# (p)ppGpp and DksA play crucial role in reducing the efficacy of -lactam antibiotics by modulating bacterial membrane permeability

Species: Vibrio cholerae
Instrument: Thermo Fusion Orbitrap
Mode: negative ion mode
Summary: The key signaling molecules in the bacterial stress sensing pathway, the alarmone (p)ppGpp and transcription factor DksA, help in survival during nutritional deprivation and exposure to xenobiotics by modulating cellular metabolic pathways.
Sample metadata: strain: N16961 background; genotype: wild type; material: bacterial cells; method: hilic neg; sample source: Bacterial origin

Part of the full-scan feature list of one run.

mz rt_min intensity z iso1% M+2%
199.9693 2.83 2.1e4 - - -
165.0321 2.83 1.9e4 - - -
83.0501 2.83 1.8e4 - - -
355.0886 2.83 1.7e4 - - -
99.0450 2.83 1.5e4 - - -
216.0878 2.83 1.5e4 - - -
314.1724 2.83 1.4e4 - - -
301.1519 2.83 1.4e4 - - -
357.0011 2.83 1.4e4 - - -
406.1986 2.83 1.3e4 - - -
213.0769 2.83 1.3e4 - - -
224.0565 2.83 1.3e4 - - -
193.0118 2.83 1.1e4 - - -
378.1672 2.83 1.0e4 - - -
327.1081 2.83 9.2e3 - - -
223.0824 2.83 8.5e3 - - -
244.9626 2.83 8.3e3 - - -
163.0400 2.86 3.4e4 - - -
289.0001 2.86 2.9e4 - - -
282.9185 2.86 2.8e4 - - -
172.0614 2.86 2.4e4 - - -
191.0561 2.86 2.2e4 - - -
284.1618 2.86 1.9e4 - - -
309.0955 2.86 1.7e4 - - -
201.0405 2.86 1.4e4 - - -
490.1621 2.86 1.3e4 - - -
181.0506 2.86 1.1e4 - - -
275.0178 2.86 8.7e3 - - -
112.0402 2.86 6.5e3 - - -
216.0990 2.89 3.8e4 - - -
250.9732 2.89 3.7e4 - - -
103.0035 2.89 3.6e4 - - -
141.9237 2.89 2.5e4 - - -
187.0612 2.89 2.2e4 - - -
162.0421 2.89 2.1e4 - - -
304.0341 2.89 1.9e4 - - -
467.2441 2.89 1.8e4 - - -
344.1829 2.89 1.7e4 - - -
241.0120 2.89 1.6e4 - - -
331.1625 2.89 1.5e4 - - -
165.0405 2.89 1.5e4 - - -
227.0329 2.89 1.2e4 - - -
252.9703 2.89 1.2e4 - - -
154.0509 2.89 1.0e4 - - -
72.9929 2.89 9.8e3 - - -
673.9652 2.89 7.8e3 - - -
151.0399 2.89 7.5e3 - - -
227.0050 2.89 7.2e3 - - -
151.0260 2.89 6.0e3 - - -
169.0870 2.89 5.7e3 - - -
219.0776 2.89 5.3e3 - - -
132.9463 2.92 3.9e4 - - -
167.0210 2.92 3.7e4 - - -
92.9278 2.92 3.3e4 - - -
135.9208 2.92 3.3e4 - - -
334.6943 2.92 3.2e4 - - -
118.9306 2.92 3.1e4 - - -
297.1532 2.92 2.8e4 - - -
205.1598 2.92 2.7e4 - - -
411.1079 2.92 2.7e4 - - -
98.9667 2.92 2.5e4 - - -
311.0242 2.92 2.3e4 - - -
260.7616 2.92 2.2e4 - - -
375.1312 2.92 2.1e4 - - -
330.6998 2.92 1.9e4 - - -
269.2488 2.92 1.6e4 - - -
663.3033 2.92 1.6e4 - - -
244.9824 2.92 1.4e4 - - -
331.1480 2.92 1.4e4 - - -
255.0889 2.92 1.3e4 - - -
279.2331 2.92 1.3e4 - - -
160.9114 2.92 9.9e3 - - -
158.9117 2.92 9.9e3 - - -
137.9178 2.92 9.4e3 - - -
213.1245 2.92 9.0e3 - - -
411.3231 2.92 8.9e3 - - -
95.0249 2.92 8.8e3 - - -
417.3225 2.92 8.1e3 - - -
406.9495 2.92 7.7e3 - - -
169.8771 2.92 7.3e3 - - -
346.9283 2.92 7.2e3 - - -
116.0716 2.92 7.1e3 - - -
116.0796 2.92 6.9e3 - - -
491.2183 2.92 5.8e3 - - -
408.9465 2.92 5.6e3 - - -
139.0399 2.92 5.6e3 - - -
242.9854 2.95 3.7e4 - - -
241.2174 2.95 2.4e4 - - -
152.9862 2.95 1.2e4 - - -
212.0751 2.95 1.0e4 - - -
194.9969 2.95 9.8e3 - - -
435.1524 2.95 8.9e3 - - -
234.1582 2.95 8.8e3 - - -
96.0089 2.95 8.7e3 - - -
499.6499 2.95 8.6e3 - - -
114.9802 2.95 7.9e3 - - -
380.8894 2.95 7.2e3 - - -
293.0032 2.95 7.1e3 - - -
93.0344 2.95 6.4e3 - - -
372.9884 2.95 6.4e3 - - -
